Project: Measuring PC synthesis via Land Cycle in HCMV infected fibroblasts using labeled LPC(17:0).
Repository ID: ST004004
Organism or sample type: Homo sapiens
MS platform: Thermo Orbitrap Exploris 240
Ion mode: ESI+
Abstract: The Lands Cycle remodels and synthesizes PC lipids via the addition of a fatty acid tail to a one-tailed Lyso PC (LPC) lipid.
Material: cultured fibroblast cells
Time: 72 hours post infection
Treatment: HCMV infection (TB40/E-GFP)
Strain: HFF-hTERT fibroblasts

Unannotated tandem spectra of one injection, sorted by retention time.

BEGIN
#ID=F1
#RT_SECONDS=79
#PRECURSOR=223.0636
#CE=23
m/z | rel. int.
162.9006 | 17
202.0776 | 100
223.0634 | 87
END

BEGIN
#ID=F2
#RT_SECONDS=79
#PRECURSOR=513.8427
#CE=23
m/z | rel. int.
65.0761 | 14
163.9145 | 14
199.8103 | 14
202.0778 | 100
204.2215 | 16
228.9672 | 62
253.0174 | 14
289.9866 | 13
412.6851 | 14
454.2519 | 14
END

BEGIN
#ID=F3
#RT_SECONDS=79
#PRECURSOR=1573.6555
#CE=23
m/z | rel. int.
176.8089 | 22
177.9885 | 21
202.0779 | 100
203.0823 | 30
543.8832 | 23
599.8011 | 25
893.0229 | 22
1295.2260 | 22
1296.8831 | 22
1547.8162 | 25
END

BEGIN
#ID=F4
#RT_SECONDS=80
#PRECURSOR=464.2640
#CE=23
m/z | rel. int.
55.9334 | 87
67.0638 | 87
70.0980 | 80
231.8553 | 95
368.0557 | 100
428.3513 | 95
END

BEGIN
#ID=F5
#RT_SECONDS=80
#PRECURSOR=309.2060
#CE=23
m/z | rel. int.
77.0282 | 86
88.9781 | 100
139.8701 | 86
193.9630 | 92
246.8807 | 95
END

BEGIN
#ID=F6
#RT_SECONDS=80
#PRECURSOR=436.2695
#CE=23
m/z | rel. int.
85.1119 | 88
124.1450 | 93
125.0207 | 96
228.9625 | 98
241.9200 | 100
256.0598 | 82
END

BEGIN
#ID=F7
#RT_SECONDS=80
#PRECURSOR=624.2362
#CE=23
m/z | rel. int.
69.4091 | 83
77.4669 | 84
104.6087 | 72
161.5692 | 72
167.8467 | 72
169.3673 | 70
192.6562 | 80
228.9669 | 100
END

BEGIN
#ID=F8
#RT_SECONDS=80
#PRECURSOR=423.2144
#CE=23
m/z | rel. int.
88.9782 | 8
89.9403 | 7
207.0463 | 6
228.9665 | 13
252.0045 | 7
265.9553 | 6
280.9700 | 7
337.0028 | 6
398.4388 | 6
423.2144 | 100
END

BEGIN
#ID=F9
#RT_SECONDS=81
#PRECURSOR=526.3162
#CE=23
m/z | rel. int.
58.5883 | 100
66.3746 | 80
67.2204 | 86
67.6374 | 73
75.3764 | 80
107.1943 | 83
137.3133 | 93
159.5704 | 81
168.3899 | 93
168.7943 | 80
187.3750 | 81
188.9070 | 75
231.4659 | 81
293.4019 | 86
419.9356 | 82
END

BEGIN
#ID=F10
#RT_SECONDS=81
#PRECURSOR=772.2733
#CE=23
m/z | rel. int.
113.9019 | 80
176.1981 | 81
179.0405 | 74
619.4205 | 94
659.2952 | 77
661.9460 | 82
662.8476 | 80
713.6917 | 100
END

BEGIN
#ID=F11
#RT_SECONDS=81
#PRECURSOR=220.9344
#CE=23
m/z | rel. int.
53.9974 | 21
90.9768 | 100
139.0441 | 30
END

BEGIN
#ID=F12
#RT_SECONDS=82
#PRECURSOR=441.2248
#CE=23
m/z | rel. int.
69.0827 | 3
193.2447 | 3
193.7868 | 3
212.1303 | 3
228.9620 | 5
238.0265 | 3
338.7649 | 4
395.7062 | 3
441.2246 | 100
END
